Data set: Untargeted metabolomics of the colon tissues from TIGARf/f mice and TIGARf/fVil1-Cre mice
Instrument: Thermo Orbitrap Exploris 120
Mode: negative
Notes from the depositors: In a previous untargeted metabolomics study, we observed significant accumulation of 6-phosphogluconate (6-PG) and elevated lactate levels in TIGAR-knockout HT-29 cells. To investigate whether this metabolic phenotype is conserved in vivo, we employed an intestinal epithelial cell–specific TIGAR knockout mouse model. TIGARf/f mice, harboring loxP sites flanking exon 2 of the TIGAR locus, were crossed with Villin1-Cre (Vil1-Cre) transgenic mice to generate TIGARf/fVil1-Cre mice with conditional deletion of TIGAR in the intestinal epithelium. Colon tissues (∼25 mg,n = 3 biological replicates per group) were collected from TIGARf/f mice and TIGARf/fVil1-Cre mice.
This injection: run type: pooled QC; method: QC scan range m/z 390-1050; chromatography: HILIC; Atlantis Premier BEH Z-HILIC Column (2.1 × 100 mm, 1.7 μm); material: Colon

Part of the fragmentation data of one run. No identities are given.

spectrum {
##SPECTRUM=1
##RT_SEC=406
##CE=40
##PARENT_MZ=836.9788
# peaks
410.990; 6
384.358; 3
246.982; 8
203.087; 100
202.079; 98
201.071; 56
141.017; 8
}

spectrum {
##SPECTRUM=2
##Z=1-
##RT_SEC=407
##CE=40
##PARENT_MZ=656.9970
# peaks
606.884; 4
454.143; 4
410.990; 9
328.986; 21
246.982; 38
219.084; 4
203.087; 92
202.079; 100
201.072; 58
141.017; 24
68.966; 3
59.014; 22
}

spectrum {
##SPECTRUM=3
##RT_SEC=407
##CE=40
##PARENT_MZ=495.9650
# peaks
484.802; 3
331.959; 3
203.087; 100
203.052; 4
202.079; 86
201.071; 65
61.988; 15
}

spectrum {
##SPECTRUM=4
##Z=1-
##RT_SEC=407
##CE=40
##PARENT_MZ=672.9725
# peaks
654.958; 3
559.200; 3
525.579; 4
410.990; 6
328.986; 12
246.981; 15
203.087; 100
203.051; 4
202.977; 4
202.079; 90
201.071; 60
141.017; 14
124.068; 3
59.014; 10
}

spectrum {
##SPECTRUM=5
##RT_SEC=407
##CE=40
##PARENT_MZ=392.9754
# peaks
392.975; 4
388.755; 3
278.871; 6
219.085; 3
203.088; 100
203.053; 4
202.079; 87
201.072; 60
166.213; 3
146.966; 3
61.989; 7
}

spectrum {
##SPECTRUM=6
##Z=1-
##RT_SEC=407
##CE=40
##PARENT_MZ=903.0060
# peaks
329.355; 3
246.983; 5
219.082; 5
203.087; 100
202.978; 4
202.079; 83
201.071; 52
188.898; 3
141.018; 6
73.108; 3
61.988; 6
}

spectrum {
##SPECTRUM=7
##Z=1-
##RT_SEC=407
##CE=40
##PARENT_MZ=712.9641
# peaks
398.824; 3
246.983; 4
215.772; 3
209.216; 3
203.087; 100
202.079; 98
201.071; 47
97.993; 3
59.014; 3
}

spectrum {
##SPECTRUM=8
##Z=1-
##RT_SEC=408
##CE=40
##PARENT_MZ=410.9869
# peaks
404.126; 2
328.985; 7
246.981; 20
219.083; 3
203.087; 100
203.051; 3
202.079; 84
201.071; 50
149.146; 2
141.017; 18
59.014; 23
}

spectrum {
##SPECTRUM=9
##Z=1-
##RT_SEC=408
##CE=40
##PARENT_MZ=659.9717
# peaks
331.959; 9
249.957; 4
203.087; 100
202.079; 92
201.071; 50
61.988; 14
}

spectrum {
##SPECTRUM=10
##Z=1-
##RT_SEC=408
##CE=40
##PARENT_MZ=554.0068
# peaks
483.574; 2
203.087; 99
202.103; 4
202.079; 100
201.072; 59
201.027; 2
143.992; 7
111.898; 2
88.953; 2
61.989; 14
}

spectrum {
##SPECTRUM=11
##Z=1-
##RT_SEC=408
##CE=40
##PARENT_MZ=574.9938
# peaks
405.953; 2
328.985; 17
266.749; 2
246.981; 18
203.087; 100
202.979; 2
202.103; 4
202.079; 91
201.072; 55
141.017; 16
59.014; 16
}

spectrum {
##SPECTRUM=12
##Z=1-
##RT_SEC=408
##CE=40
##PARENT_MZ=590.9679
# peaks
364.040; 3
353.002; 3
339.399; 3
246.981; 6
203.087; 100
202.976; 2
202.103; 5
202.079; 100
201.072; 55
141.017; 14
59.014; 11
}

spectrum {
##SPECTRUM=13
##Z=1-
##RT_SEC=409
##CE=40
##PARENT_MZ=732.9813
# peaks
720.285; 2
350.097; 3
240.965; 4
203.087; 100
202.079; 95
201.072; 50
147.988; 3
132.982; 3
99.135; 2
77.908; 2
59.014; 3
}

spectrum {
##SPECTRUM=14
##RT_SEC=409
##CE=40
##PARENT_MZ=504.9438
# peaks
345.124; 3
219.082; 3
203.087; 100
202.978; 3
202.079; 95
201.071; 54
}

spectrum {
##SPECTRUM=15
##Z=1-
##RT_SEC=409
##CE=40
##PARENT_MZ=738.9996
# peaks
550.978; 2
420.061; 3
410.988; 8
328.983; 11
246.981; 20
219.082; 3
203.087; 100
203.051; 3
202.979; 3
202.079; 89
201.071; 44
178.026; 3
141.017; 14
64.095; 2
62.906; 2
59.014; 10
}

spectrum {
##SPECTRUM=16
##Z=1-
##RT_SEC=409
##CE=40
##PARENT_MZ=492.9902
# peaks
328.985; 10
246.982; 12
203.087; 100
202.079; 96
201.072; 50
141.017; 9
59.014; 13
}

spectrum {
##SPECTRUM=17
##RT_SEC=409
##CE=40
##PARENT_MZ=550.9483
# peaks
311.368; 3
268.157; 3
222.939; 3
203.087; 100
203.052; 3
202.978; 3
202.079; 98
201.072; 55
141.017; 18
59.014; 19
}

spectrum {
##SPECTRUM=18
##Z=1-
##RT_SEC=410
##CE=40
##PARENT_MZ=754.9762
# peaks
410.987; 5
249.239; 2
246.982; 7
203.087; 100
202.079; 79
201.071; 50
195.943; 2
141.017; 7
61.989; 3
59.014; 3
}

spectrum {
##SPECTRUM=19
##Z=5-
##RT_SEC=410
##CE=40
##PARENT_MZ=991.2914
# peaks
2861.870; 3
2202.133; 3
879.843; 3
779.332; 2
325.850; 2
219.082; 3
203.087; 100
203.053; 3
202.079; 92
201.072; 52
174.647; 2
109.236; 2
61.989; 5
}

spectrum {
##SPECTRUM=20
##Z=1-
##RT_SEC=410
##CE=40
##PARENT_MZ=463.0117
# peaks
352.046; 2
259.845; 3
219.082; 4
217.004; 7
203.087; 100
203.051; 3
202.976; 3
202.079; 95
201.072; 64
95.063; 3
91.047; 3
59.014; 6
}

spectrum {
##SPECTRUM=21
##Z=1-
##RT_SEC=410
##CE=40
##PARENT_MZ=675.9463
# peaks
407.706; 3
249.959; 4
219.084; 3
203.087; 100
202.079; 87
201.072; 61
143.991; 3
61.989; 10
}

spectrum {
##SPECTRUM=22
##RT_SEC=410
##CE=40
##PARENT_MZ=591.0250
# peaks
576.275; 3
328.985; 14
246.981; 8
203.087; 100
203.052; 4
202.079; 95
201.071; 58
199.998; 3
141.017; 16
59.014; 11
}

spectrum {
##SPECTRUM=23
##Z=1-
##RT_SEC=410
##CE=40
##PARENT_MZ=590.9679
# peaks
384.017; 3
273.913; 3
203.087; 100
202.079; 93
201.072; 53
143.991; 4
72.989; 3
70.877; 3
61.989; 13
51.043; 3
}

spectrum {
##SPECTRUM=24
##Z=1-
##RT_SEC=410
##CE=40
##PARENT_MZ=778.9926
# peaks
203.087; 100
202.979; 4
202.079; 80
201.071; 51
96.872; 3
}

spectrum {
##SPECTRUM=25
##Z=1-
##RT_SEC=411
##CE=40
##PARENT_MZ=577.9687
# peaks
354.149; 3
331.960; 9
249.957; 5
220.231; 3
203.087; 100
202.079; 86
201.071; 45
198.151; 3
143.992; 3
61.988; 18
}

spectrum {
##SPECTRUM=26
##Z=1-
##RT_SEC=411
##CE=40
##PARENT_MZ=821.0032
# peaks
410.988; 8
328.986; 7
246.982; 12
203.087; 100
202.079; 85
201.071; 57
141.017; 9
71.966; 3
61.988; 4
59.014; 4
}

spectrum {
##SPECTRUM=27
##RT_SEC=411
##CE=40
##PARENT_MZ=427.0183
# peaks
360.118; 3
246.982; 3
203.087; 100
202.079; 86
201.071; 59
141.017; 10
59.014; 16
}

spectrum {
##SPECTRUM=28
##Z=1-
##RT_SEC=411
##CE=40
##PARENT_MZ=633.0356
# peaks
582.387; 3
521.332; 3
442.818; 3
277.962; 3
265.804; 3
252.855; 3
237.264; 2
203.087; 100
202.079; 86
202.056; 6
201.072; 60
201.049; 5
198.782; 3
166.174; 3
143.992; 9
61.988; 13
}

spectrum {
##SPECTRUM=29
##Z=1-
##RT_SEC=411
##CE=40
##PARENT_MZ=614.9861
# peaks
606.597; 3
540.792; 3
328.982; 6
246.983; 5
203.087; 100
202.079; 94
202.056; 2
201.072; 55
141.018; 4
75.016; 3
59.014; 5
}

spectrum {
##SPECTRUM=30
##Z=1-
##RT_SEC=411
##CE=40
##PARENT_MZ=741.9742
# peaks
331.959; 5
219.082; 4
218.755; 3
206.767; 3
203.088; 100
202.977; 4
202.079; 93
201.072; 51
190.213; 3
143.992; 4
61.989; 11
}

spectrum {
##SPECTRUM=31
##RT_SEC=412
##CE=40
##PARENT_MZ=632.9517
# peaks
518.925; 3
320.139; 3
305.023; 6
304.942; 4
222.935; 5
215.079; 4
203.087; 100
202.978; 6
202.079; 89
202.056; 6
201.072; 58
141.018; 20
116.973; 4
59.014; 17
}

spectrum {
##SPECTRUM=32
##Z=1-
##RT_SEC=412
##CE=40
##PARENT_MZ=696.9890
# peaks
410.988; 4
246.981; 4
203.087; 100
202.079; 86
201.071; 50
178.883; 3
141.017; 6
75.110; 3
59.014; 4
51.997; 3
}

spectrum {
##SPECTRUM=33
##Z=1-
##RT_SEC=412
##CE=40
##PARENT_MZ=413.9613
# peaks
249.957; 4
229.131; 3
203.087; 100
203.052; 4
202.079; 91
201.071; 53
143.992; 3
61.988; 12
}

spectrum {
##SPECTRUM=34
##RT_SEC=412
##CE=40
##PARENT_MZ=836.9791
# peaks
410.986; 3
360.844; 3
285.861; 3
259.163; 3
246.981; 7
203.087; 100
202.079; 87
201.071; 52
193.206; 3
174.032; 3
149.006; 3
141.017; 4
61.989; 8
59.014; 4
}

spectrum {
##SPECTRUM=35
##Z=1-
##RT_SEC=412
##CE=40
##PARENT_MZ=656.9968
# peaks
433.091; 4
410.988; 12
328.985; 22
246.981; 35
203.087; 100
203.051; 3
202.079; 99
202.056; 7
201.071; 50
141.017; 26
140.989; 3
59.014; 21
}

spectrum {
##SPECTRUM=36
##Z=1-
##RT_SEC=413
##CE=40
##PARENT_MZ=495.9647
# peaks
444.080; 3
331.961; 4
219.080; 3
203.087; 100
202.079; 99
201.071; 49
61.988; 13
}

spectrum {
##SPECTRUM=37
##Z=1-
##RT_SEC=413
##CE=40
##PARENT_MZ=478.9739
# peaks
219.083; 4
203.087; 100
202.079; 94
201.071; 61
63.991; 3
}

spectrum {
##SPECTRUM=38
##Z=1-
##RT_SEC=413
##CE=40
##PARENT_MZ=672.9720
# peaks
539.340; 3
484.665; 3
410.985; 6
328.984; 10
289.974; 3
247.011; 3
246.981; 10
203.087; 100
203.051; 6
202.979; 4
202.079; 95
201.072; 61
201.049; 5
151.023; 3
141.017; 10
59.014; 9
}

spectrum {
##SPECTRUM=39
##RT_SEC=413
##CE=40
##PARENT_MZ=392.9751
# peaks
243.721; 3
219.081; 2
203.087; 100
202.977; 3
202.079; 90
201.072; 59
146.966; 4
61.988; 7
}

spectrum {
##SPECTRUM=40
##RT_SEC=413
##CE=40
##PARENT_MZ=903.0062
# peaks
716.304; 4
623.805; 3
606.912; 4
471.659; 2
246.981; 5
203.087; 100
202.079; 95
201.071; 51
141.016; 3
61.988; 4
}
